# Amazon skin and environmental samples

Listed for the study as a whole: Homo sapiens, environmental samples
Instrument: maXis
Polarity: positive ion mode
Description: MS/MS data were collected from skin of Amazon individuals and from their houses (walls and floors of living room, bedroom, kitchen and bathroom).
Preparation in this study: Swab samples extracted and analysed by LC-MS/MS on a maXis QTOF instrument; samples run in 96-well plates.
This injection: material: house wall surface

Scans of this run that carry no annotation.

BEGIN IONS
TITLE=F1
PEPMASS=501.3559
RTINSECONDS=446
95.050 166
154.086 217
179.071 182
181.083 246
243.133 204
391.911 193
439.280 233
441.331 221
499.358 999
501.352 848
END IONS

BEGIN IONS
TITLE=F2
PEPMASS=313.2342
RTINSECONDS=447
95.086 120
136.127 119
161.101 166
181.162 129
255.231 206
256.266 159
261.258 180
293.263 129
311.236 127
313.234 999
END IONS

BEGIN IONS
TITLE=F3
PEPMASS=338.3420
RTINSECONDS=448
95.084 712
97.099 999
112.117 560
142.124 510
166.131 496
277.105 489
283.168 539
320.285 510
321.312 546
338.337 913
END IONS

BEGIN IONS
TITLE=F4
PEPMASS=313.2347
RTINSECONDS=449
93.071 76
97.064 66
123.119 81
124.087 72
133.101 71
137.143 75
149.102 83
149.129 70
277.298 69
313.236 999
END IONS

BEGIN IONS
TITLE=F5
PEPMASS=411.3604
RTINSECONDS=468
109.100 235
123.116 209
147.115 316
159.116 209
161.095 193
173.134 330
252.189 199
393.345 307
409.308 209
411.359 999
END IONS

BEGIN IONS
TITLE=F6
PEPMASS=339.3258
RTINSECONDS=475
85.100 570
97.063 574
107.083 858
111.117 712
125.099 589
163.150 566
171.137 758
237.221 597
303.308 964
321.315 999
END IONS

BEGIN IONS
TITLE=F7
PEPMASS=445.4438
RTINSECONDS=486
123.100 154
135.107 177
173.126 264
175.142 171
287.248 153
383.425 148
409.414 275
427.430 575
443.414 299
445.443 999
END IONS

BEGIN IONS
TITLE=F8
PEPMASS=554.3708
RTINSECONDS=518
89.059 75
133.085 75
166.087 61
177.114 81
333.185 56
417.244 91
543.383 100
551.887 86
552.396 71
554.371 999
END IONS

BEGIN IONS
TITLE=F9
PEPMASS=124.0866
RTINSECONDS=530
83.067 11
124.087 999
END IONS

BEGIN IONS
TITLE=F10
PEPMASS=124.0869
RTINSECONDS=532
107.055 45
124.087 999
END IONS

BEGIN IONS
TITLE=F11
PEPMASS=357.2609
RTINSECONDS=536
89.060 79
107.068 154
111.115 35
113.142 34
192.137 36
278.172 30
338.341 57
355.282 237
355.343 40
357.260 999
END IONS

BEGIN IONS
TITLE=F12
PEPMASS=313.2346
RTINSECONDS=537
130.125 48
155.101 42
176.000 46
189.123 39
191.108 37
255.128 48
272.075 37
284.189 37
295.196 37
313.235 999
END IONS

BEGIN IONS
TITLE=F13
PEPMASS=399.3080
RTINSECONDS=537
105.075 84
129.065 65
194.087 63
237.170 75
255.216 71
283.265 63
300.170 90
381.313 97
397.253 80
399.306 999
END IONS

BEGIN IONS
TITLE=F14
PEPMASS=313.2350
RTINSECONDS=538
107.082 34
155.104 28
174.138 35
184.958 33
195.164 41
211.171 36
223.025 32
273.155 47
311.160 41
313.236 999
END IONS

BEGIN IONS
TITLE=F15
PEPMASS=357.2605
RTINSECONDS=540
83.087 52
89.061 57
107.084 40
314.296 36
339.182 38
351.178 54
354.083 48
355.281 207
355.373 36
357.261 999
END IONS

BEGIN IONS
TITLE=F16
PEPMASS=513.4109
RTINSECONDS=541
152.085 86
174.119 59
175.133 70
235.203 59
262.203 60
289.076 66
510.336 63
510.839 82
511.396 577
513.412 999
END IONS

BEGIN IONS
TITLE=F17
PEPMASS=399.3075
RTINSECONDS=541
129.074 63
148.122 60
190.166 72
206.203 55
219.108 54
345.161 55
397.335 82
397.350 60
397.385 208
399.310 999
END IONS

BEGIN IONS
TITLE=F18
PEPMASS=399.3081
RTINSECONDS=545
111.116 55
149.135 52
151.075 66
159.118 55
224.086 61
241.134 54
255.121 60
337.200 52
397.330 54
399.308 999
END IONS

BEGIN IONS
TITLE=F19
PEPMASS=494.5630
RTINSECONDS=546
173.076 29
270.315 107
298.341 36
303.106 34
365.239 26
453.367 39
454.371 36
455.344 29
486.335 26
494.565 999
END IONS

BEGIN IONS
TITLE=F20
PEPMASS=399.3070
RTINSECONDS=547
96.089 69
105.037 75
109.100 66
155.066 75
164.158 83
175.149 92
394.682 69
397.292 83
397.345 81
399.307 999
END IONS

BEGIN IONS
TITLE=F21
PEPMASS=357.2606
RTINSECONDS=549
139.040 27
179.097 27
207.214 42
209.162 28
293.208 30
314.141 27
323.223 29
355.230 35
355.277 200
357.262 999
END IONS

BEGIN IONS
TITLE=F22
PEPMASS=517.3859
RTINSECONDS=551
157.103 329
225.174 337
233.111 614
235.128 534
466.329 389
514.411 594
515.368 429
515.387 281
515.410 698
517.381 999
END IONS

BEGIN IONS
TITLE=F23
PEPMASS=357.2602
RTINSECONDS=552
135.970 29
157.078 39
190.122 31
193.014 31
202.140 29
286.184 33
321.203 29
352.192 29
355.282 216
357.261 999
END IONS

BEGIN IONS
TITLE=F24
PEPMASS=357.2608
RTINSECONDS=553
111.081 30
168.086 33
206.086 29
262.100 35
268.988 37
269.020 37
289.002 25
314.127 37
355.282 215
357.262 999
END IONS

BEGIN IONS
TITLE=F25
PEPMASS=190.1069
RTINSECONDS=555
87.042 304
107.088 258
119.045 132
121.970 188
130.085 292
147.098 191
149.109 135
153.927 141
177.099 148
190.105 999
END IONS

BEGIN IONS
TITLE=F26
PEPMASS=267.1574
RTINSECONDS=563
99.059 69
101.060 133
123.090 63
162.102 60
172.095 235
173.097 73
186.113 186
208.092 88
249.150 72
267.158 999
END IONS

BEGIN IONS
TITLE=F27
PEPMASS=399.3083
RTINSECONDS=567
167.039 36
171.116 42
197.138 45
204.187 44
215.093 34
255.055 31
382.102 31
397.294 32
397.328 46
399.309 999
END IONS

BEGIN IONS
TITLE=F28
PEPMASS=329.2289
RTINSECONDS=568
95.015 113
155.112 136
191.141 105
205.026 101
271.099 105
271.131 119
275.133 96
295.224 165
308.173 117
329.231 999
END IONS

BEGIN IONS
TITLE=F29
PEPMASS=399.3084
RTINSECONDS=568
90.979 42
97.098 41
172.097 40
197.169 55
271.158 41
291.125 43
300.160 45
353.347 47
356.185 46
399.308 999
END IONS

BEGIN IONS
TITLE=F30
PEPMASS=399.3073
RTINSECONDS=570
173.134 95
200.156 68
251.123 53
305.147 65
357.270 54
359.193 54
371.191 62
375.944 66
397.210 61
399.307 999
END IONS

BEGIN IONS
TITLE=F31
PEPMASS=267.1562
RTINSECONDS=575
107.082 70
172.097 429
172.123 90
173.098 70
179.113 66
186.111 343
187.116 155
226.157 103
233.061 92
267.157 999
END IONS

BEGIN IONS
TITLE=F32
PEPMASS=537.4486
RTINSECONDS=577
247.091 98
283.188 148
304.023 72
311.220 221
312.221 84
313.232 85
419.172 70
534.351 75
535.377 74
537.450 999
END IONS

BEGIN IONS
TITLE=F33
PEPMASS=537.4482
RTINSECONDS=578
123.123 62
177.112 52
283.186 83
311.221 294
312.224 68
534.423 60
535.079 52
535.324 91
535.431 60
537.448 999
END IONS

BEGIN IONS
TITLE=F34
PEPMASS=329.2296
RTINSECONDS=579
125.054 106
139.106 123
193.156 95
273.181 118
295.121 104
295.185 91
297.994 95
313.222 93
327.257 104
329.231 999
END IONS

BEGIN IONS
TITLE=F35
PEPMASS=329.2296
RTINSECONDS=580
95.059 78
109.062 78
119.091 83
252.152 92
295.197 136
311.216 82
312.214 94
313.194 92
327.212 87
329.231 999
END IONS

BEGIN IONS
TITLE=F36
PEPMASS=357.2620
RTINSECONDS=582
201.130 24
235.124 20
254.148 22
286.187 26
301.253 22
323.213 21
355.282 152
355.345 23
355.401 20
357.262 999
END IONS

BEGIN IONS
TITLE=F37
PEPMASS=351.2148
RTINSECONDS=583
98.962 110
168.074 114
177.111 126
333.316 116
335.181 135
335.279 201
336.293 162
337.288 118
349.192 367
351.211 999
END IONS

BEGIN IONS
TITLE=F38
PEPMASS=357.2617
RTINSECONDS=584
111.115 19
129.052 24
155.025 19
162.908 15
209.088 21
289.128 14
317.127 18
338.370 25
355.281 145
357.262 999
END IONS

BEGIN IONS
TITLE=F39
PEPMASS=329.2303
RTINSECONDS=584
109.100 120
141.064 105
162.905 126
185.134 99
213.089 113
242.126 119
259.164 115
296.202 140
327.227 111
329.229 999
END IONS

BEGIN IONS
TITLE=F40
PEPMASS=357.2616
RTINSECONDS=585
137.097 29
179.177 29
193.006 30
234.137 27
250.717 40
313.895 27
321.243 30
355.285 89
355.413 29
357.262 999
END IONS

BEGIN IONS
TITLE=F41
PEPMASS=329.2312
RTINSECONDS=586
191.106 180
203.129 208
205.091 203
251.196 169
260.116 197
281.268 186
326.194 183
327.220 304
327.245 256
329.230 999
END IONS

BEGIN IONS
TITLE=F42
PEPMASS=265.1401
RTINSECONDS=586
128.955 405
165.128 336
181.085 353
205.134 379
207.112 474
219.103 405
225.130 379
247.135 740
249.145 887
265.141 999
END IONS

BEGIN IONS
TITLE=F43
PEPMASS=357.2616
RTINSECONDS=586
98.101 26
125.083 24
134.059 23
139.146 19
190.070 22
283.182 18
338.300 17
355.195 17
355.281 185
357.262 999
END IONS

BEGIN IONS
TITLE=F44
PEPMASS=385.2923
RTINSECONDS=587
97.065 106
125.094 80
175.134 79
233.198 102
303.168 84
313.124 97
316.213 94
383.205 87
383.313 86
385.292 999
END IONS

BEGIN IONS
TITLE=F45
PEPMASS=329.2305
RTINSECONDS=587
153.107 160
155.114 163
165.087 107
209.119 73
212.007 136
257.110 102
327.178 92
327.214 100
327.254 126
329.230 999
END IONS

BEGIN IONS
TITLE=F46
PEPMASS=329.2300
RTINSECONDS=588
175.144 59
180.133 88
197.113 117
246.033 64
267.162 91
285.189 108
313.191 78
327.223 118
327.383 91
329.227 999
END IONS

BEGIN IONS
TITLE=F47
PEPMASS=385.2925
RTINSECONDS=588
97.064 101
109.065 178
159.121 138
293.185 118
344.283 106
349.210 86
383.205 158
383.278 87
383.354 84
385.293 999
END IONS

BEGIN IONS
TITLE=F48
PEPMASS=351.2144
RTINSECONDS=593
133.084 132
141.163 113
158.968 115
195.125 110
215.075 111
281.174 121
335.281 291
336.274 168
349.194 274
351.212 999
END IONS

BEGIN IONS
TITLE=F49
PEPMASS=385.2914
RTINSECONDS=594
124.091 124
151.111 116
164.076 140
225.114 128
264.135 116
323.187 128
324.318 120
349.218 118
383.269 116
385.292 999
END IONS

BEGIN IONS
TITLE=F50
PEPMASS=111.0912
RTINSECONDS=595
110.072 349
111.071 205
111.092 999
111.140 26
END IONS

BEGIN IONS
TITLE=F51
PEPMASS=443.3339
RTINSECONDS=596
102.067 109
123.121 77
254.100 77
266.120 97
301.143 80
309.200 83
373.233 97
426.148 80
441.410 140
443.332 999
END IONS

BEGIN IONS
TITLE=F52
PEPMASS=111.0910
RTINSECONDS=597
110.072 183
111.072 149
111.091 999
111.115 24
END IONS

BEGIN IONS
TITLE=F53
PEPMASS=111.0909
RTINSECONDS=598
85.074 20
92.061 66
97.005 72
111.092 999
END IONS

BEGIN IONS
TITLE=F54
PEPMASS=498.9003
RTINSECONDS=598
90.978 248
158.964 431
226.952 999
267.126 144
270.078 152
362.922 185
430.919 193
453.187 176
495.562 142
496.570 230
END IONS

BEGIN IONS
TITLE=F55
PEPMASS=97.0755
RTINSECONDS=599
90.596 297
97.075 999
END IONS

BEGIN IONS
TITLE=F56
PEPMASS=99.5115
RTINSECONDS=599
76.946 324
79.998 506
84.948 302
88.004 535
89.001 506
97.010 999
98.005 429
END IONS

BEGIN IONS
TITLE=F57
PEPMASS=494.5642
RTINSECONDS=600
97.101 140
120.968 154
121.102 161
267.153 260
270.316 175
280.901 149
441.106 166
457.336 149
492.194 151
494.567 999
END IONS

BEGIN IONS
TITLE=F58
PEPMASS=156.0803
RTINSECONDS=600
113.967 221
115.963 264
116.071 221
117.985 215
119.091 231
144.064 244
146.992 264
150.974 225
154.073 325
156.080 999
END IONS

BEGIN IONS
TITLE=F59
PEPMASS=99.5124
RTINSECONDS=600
74.937 101
79.020 108
83.937 107
87.004 428
88.004 540
88.022 130
89.001 152
96.009 233
97.009 999
98.007 338
END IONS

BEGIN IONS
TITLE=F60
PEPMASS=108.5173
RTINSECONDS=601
77.005 204
77.998 171
86.005 218
87.002 919
89.008 160
91.017 181
96.005 138
98.013 999
100.011 150
103.021 141
END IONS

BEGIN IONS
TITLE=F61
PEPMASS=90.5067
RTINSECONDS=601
77.998 180
78.998 120
79.019 698
79.994 98
82.993 124
83.934 122
87.003 677
88.003 525
88.023 999
89.004 120
END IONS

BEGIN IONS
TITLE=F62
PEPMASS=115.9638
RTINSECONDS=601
74.937 291
92.025 159
92.998 186
97.963 159
98.962 213
99.045 198
109.959 177
113.963 285
114.091 162
115.963 999
END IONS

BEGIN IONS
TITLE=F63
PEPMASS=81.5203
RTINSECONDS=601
79.017 999
79.074 15
END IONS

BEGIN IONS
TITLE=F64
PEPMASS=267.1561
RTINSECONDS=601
109.102 260
156.886 272
167.865 321
186.115 658
190.973 329
224.905 272
235.087 288
244.091 313
254.172 284
267.156 999
END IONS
